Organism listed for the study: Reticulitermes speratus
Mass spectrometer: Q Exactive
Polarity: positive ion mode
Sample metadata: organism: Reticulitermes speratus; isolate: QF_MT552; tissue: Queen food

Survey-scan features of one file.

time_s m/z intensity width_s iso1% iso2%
2118 745.622 1.2e5 11 55 -
2118 572.489 5.2e4 19 - -
2120 728.559 1.8e5 12 - -
2120 772.585 1.3e5 10 - -
2120 796.583 8.9e4 9 - -
2120 800.617 4.9e4 9 - -
2121 379.014 2.3e5 8 14 -
2121 378.978 1.2e5 10 - -
2121 304.313 8.4e4 42 - -
2121 604.552 5.2e4 9 - -
2126 946.682 9.6e4 12 - -
2126 265.143 5.3e4 29 - -
2126 315.180 4.5e4 46 - -
2128 544.494 2.1e5 12 30 -
2128 758.569 1.8e5 12 58 -
2128 376.196 5.7e4 62 - -
2128 322.186 5.5e4 132 - -
2128 379.249 5.3e4 23 - -
2128 253.143 4.9e4 35 - -
2130 1407.000 1.5e5 7 107 -
2130 1511.086 1.4e5 7 - -
2130 304.225 1.3e5 14 - -
2130 1127.816 1.3e5 7 - -
2130 318.228 9.2e4 314 - -
2130 533.341 8.7e4 20 - -
2130 776.539 8.0e4 9 - -
2130 287.186 7.5e4 26 - -
2130 800.474 6.7e4 11 - -
2130 482.260 5.0e4 35 - -
2130 548.307 4.2e4 13 - -
2131 843.472 1.7e5 11 53 -
2131 551.328 1.1e5 7 - -
2131 603.512 1.0e5 9 - -
2131 304.298 9.2e4 33 - -
2131 755.539 8.7e4 7 - -
2131 857.524 8.7e4 7 75 -
2131 726.463 8.3e4 9 - -
2131 812.530 8.0e4 11 63 -
2131 511.830 7.8e4 23 - -
2131 1510.079 7.7e4 7 - -
